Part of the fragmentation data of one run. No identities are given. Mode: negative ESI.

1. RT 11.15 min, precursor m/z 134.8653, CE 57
134.865 = 999
104.914 = 15

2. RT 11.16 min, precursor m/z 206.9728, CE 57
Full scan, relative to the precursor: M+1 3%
206.973 = 415
162.983 = 999
118.993 = 569
94.994 = 54
82.001 = 38
75.003 = 286
61.988 = 65

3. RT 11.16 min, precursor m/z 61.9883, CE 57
61.988 = 999

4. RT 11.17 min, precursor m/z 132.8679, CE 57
132.868 = 999
105.994 = 18

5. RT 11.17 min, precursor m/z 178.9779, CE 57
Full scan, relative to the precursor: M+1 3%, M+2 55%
178.977 = 316
150.954 = 140
134.988 = 999
94.993 = 112
90.998 = 625
78.959 = 132

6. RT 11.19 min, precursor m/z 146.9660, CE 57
123.947 = 81
102.949 = 76
87.925 = 30
61.988 = 999

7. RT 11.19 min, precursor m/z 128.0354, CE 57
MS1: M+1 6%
128.035 = 999
99.266 = 52

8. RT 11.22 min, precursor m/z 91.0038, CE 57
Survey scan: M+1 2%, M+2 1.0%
70.481 = 881
64.325 = 904
53.118 = 999

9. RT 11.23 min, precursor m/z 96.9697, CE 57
96.970 = 130
78.959 = 999

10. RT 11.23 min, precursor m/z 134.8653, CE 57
134.865 = 999
120.937 = 14
79.869 = 15
54.953 = 14

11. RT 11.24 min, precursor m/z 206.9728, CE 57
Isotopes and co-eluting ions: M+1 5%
206.973 = 497
166.123 = 32
162.983 = 999
123.947 = 33
118.993 = 551
103.920 = 40
75.003 = 288
73.066 = 31
61.988 = 74

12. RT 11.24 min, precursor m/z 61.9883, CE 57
61.988 = 999

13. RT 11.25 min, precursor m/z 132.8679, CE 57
132.868 = 999
84.352 = 14
70.003 = 15
65.750 = 12

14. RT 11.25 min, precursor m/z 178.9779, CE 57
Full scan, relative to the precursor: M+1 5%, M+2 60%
178.978 = 281
150.955 = 50
134.988 = 999
94.993 = 122
92.884 = 49
90.998 = 476
78.959 = 70
67.074 = 47

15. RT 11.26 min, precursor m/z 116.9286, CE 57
116.929 = 999
100.926 = 33
99.926 = 695
99.009 = 61
73.030 = 544

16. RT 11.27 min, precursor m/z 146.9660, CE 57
123.947 = 72
102.949 = 86
87.925 = 38
61.988 = 999

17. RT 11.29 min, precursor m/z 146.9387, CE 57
123.946 = 55
102.949 = 69
87.926 = 28
61.988 = 999

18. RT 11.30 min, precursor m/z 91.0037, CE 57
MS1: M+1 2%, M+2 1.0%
80.364 = 892
50.188 = 999

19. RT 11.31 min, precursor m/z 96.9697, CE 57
96.970 = 121
78.959 = 999

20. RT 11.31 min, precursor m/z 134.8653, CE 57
134.865 = 999
60.025 = 10

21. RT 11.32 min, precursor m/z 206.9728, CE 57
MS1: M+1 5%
206.973 = 545
162.983 = 999
118.993 = 759
94.993 = 57
75.003 = 329
61.988 = 53

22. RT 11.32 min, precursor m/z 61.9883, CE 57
61.988 = 999

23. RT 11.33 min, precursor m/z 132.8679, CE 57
132.868 = 999
91.878 = 17
90.695 = 11
82.205 = 13
76.632 = 12
58.443 = 13
50.091 = 15

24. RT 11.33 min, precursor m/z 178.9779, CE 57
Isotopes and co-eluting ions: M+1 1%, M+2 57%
178.978 = 311
160.080 = 36
150.955 = 41
134.988 = 999
94.993 = 141
90.998 = 503
78.959 = 76

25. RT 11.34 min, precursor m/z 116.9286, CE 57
116.929 = 999
100.926 = 27
99.926 = 686
99.009 = 48
73.030 = 609

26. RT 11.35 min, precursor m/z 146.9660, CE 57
123.946 = 78
102.949 = 76
87.925 = 37
61.988 = 999

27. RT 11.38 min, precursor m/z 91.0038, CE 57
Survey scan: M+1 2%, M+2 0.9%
78.675 = 794
73.451 = 817
69.379 = 901
68.751 = 959
54.114 = 786
52.757 = 999

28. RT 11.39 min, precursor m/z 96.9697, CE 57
96.970 = 109
78.959 = 999

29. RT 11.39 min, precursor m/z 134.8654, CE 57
134.865 = 999
120.278 = 11
98.061 = 10

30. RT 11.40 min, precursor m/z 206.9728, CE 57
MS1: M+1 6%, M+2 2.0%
206.973 = 415
162.983 = 999
118.993 = 729
104.955 = 32
94.993 = 48
83.987 = 27
75.003 = 328
61.988 = 42

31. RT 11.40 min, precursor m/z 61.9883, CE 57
61.988 = 999

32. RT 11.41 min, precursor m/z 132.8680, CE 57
132.868 = 999
108.008 = 13
104.910 = 12
51.908 = 10

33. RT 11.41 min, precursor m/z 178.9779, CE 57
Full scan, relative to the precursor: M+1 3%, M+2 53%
178.978 = 271
150.954 = 58
150.170 = 24
134.988 = 999
103.941 = 22
94.993 = 91
90.998 = 535
78.959 = 56
77.036 = 26
58.971 = 31

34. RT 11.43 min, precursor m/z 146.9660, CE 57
123.946 = 79
102.949 = 63
87.925 = 54
61.988 = 999

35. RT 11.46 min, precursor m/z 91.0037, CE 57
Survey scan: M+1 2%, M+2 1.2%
82.067 = 914
78.152 = 999
75.805 = 933
74.790 = 818
63.700 = 890
51.141 = 926

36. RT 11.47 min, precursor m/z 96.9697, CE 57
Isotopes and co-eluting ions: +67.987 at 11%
96.970 = 135
78.959 = 999

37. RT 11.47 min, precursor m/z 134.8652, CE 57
134.895 = 29
134.865 = 999
134.841 = 12
134.046 = 12

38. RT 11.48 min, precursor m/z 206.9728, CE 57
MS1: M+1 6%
206.973 = 464
163.007 = 26
162.983 = 999
143.891 = 26
118.993 = 678
94.993 = 61
93.973 = 20
75.003 = 341
61.988 = 33

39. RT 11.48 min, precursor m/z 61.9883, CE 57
61.988 = 999

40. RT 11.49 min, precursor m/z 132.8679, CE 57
132.868 = 999
104.918 = 12
86.875 = 11

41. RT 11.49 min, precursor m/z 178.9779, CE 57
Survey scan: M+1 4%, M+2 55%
178.978 = 268
150.954 = 30
134.988 = 999
94.993 = 113
90.998 = 496
78.959 = 47
58.972 = 22

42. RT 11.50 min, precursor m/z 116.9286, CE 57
116.929 = 999
100.926 = 25
99.926 = 692
99.009 = 73
73.030 = 649

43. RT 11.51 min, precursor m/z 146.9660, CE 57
123.946 = 68
102.949 = 74
87.925 = 34
61.988 = 999

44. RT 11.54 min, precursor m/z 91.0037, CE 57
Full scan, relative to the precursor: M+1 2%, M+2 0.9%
51.742 = 999

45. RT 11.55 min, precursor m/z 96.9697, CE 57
96.970 = 137
78.959 = 999

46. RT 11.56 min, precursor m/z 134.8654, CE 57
134.895 = 31
134.865 = 999
134.047 = 13

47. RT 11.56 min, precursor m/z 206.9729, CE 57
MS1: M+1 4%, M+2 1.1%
206.973 = 489
173.111 = 23
162.983 = 999
118.993 = 691
106.878 = 21
103.920 = 41
94.993 = 48
83.984 = 27
75.003 = 318
61.988 = 52

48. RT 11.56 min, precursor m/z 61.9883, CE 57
61.988 = 999

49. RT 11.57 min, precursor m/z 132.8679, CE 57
132.868 = 999
53.947 = 12

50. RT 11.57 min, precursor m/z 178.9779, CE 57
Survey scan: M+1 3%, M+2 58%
178.978 = 281
150.953 = 24
134.988 = 999
117.079 = 23
94.993 = 103
90.998 = 502
78.959 = 32

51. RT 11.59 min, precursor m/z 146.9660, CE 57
123.947 = 61
102.949 = 55
87.925 = 44
61.988 = 999

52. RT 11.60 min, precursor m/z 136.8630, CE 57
136.863 = 999
93.035 = 37
71.006 = 27

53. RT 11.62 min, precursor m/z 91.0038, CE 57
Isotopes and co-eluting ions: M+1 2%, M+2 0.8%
79.482 = 889
72.975 = 987
62.595 = 999

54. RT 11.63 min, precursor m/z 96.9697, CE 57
96.970 = 116
78.959 = 999

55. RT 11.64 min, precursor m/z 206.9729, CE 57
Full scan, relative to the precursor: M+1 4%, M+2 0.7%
206.973 = 497
162.983 = 999
123.946 = 25
118.993 = 605
103.921 = 23
94.993 = 57
75.003 = 324

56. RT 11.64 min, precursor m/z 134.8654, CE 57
134.866 = 999
94.023 = 9
83.989 = 9
70.079 = 8
60.928 = 9
50.971 = 9

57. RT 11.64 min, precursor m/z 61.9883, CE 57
61.988 = 999

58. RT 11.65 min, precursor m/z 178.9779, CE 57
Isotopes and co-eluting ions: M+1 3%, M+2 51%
178.978 = 285
150.953 = 25
134.988 = 999
104.928 = 42
94.993 = 160
90.998 = 655
78.959 = 25

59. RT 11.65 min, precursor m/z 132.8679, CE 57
133.067 = 13
132.899 = 18
132.868 = 999
132.843 = 15

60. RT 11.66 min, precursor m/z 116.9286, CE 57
116.929 = 999
100.926 = 24
99.926 = 606
99.009 = 69
73.030 = 687

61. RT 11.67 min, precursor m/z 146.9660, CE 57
123.946 = 77
102.949 = 72
87.925 = 39
61.988 = 999

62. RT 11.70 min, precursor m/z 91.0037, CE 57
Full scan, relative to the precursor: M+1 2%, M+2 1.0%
87.406 = 802
83.992 = 842
63.905 = 999
51.033 = 808

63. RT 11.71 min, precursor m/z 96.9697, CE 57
96.970 = 115
78.959 = 999

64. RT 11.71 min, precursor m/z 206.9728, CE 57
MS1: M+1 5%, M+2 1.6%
206.973 = 496
162.983 = 999
118.993 = 608
94.993 = 37
75.003 = 282
61.988 = 36

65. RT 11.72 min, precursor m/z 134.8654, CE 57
134.866 = 999
121.838 = 10
87.044 = 9
82.895 = 10

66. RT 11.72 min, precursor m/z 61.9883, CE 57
61.988 = 999

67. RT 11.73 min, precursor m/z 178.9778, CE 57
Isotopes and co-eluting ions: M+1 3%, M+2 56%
178.978 = 277
135.014 = 22
134.988 = 999
94.993 = 130
90.998 = 552

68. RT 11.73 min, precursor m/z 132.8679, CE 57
132.868 = 999
106.994 = 11

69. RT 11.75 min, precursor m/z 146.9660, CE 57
123.946 = 68
102.949 = 53
87.925 = 43
61.988 = 999

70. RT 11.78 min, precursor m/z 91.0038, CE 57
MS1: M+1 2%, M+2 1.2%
75.792 = 999
73.624 = 962

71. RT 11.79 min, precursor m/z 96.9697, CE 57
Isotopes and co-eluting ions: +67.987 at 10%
96.970 = 114
78.959 = 999

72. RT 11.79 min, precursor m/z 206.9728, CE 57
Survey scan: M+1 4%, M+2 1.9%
206.973 = 482
162.983 = 999
118.993 = 659
103.920 = 36
94.993 = 34
75.003 = 305
61.988 = 48

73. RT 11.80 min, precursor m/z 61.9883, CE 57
61.988 = 999

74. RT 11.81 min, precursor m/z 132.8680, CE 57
132.868 = 999
60.703 = 10

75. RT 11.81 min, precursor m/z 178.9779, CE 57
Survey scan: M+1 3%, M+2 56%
178.978 = 268
150.954 = 23
135.015 = 22
134.988 = 999
94.993 = 135
90.998 = 505
78.959 = 23
58.972 = 25

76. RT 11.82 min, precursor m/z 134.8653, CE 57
134.865 = 999
99.528 = 10

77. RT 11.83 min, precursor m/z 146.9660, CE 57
123.946 = 59
102.949 = 70
87.925 = 49
61.988 = 999

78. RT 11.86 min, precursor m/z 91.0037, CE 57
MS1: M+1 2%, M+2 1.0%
64.417 = 999

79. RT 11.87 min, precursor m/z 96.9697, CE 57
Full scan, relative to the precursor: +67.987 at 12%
96.970 = 111
78.959 = 999

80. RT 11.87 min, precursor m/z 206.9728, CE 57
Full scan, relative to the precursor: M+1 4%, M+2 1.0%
206.973 = 458
192.085 = 22
163.987 = 25
162.983 = 999
118.993 = 686
94.993 = 57
75.003 = 350
61.988 = 76
56.022 = 20

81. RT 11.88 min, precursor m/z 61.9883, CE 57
61.988 = 999

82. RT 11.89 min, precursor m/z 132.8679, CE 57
132.868 = 999
104.913 = 11
97.003 = 11

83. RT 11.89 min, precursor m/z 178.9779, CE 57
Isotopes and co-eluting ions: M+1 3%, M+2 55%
178.978 = 307
150.953 = 39
134.988 = 999
114.051 = 23
94.993 = 153
90.998 = 528
78.959 = 46

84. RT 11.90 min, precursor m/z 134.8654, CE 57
134.865 = 999
80.105 = 10

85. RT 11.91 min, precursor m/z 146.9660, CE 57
123.946 = 55
102.949 = 54
87.925 = 35
61.988 = 999

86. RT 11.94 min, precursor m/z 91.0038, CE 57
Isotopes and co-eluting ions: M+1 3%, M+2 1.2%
75.800 = 999
61.003 = 796
57.764 = 933
55.864 = 930
51.700 = 990

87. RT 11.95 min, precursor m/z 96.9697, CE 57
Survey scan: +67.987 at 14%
96.970 = 133
79.957 = 23
78.959 = 999

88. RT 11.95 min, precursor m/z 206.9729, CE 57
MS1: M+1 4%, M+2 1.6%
206.973 = 530
177.902 = 36
162.983 = 999
118.993 = 669
104.909 = 41
94.993 = 55
75.003 = 331
61.988 = 84

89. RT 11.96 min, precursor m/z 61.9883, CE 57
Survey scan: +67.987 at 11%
61.988 = 999

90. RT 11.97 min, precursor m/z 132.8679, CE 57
132.868 = 999
129.900 = 11
80.653 = 10
57.623 = 11

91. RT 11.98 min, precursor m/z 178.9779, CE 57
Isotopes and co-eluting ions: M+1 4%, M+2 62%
178.977 = 247
173.887 = 33
166.804 = 29
134.988 = 999
134.071 = 28
104.928 = 63
94.993 = 137
90.998 = 526
78.959 = 77
69.894 = 27
58.972 = 31

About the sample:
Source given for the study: Eggerthella lenta
Instrument: Thermo Q Exactive HF hybrid Orbitrap
Run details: arg group: R; time: 44; time point: TP3; material: Bacterial culture supernatant; sample: R_c_TP3i_1; chromatography: HILIC; ACQUITY UPLC BEH Amide (150 x 2.1mm,1.7um)
Study: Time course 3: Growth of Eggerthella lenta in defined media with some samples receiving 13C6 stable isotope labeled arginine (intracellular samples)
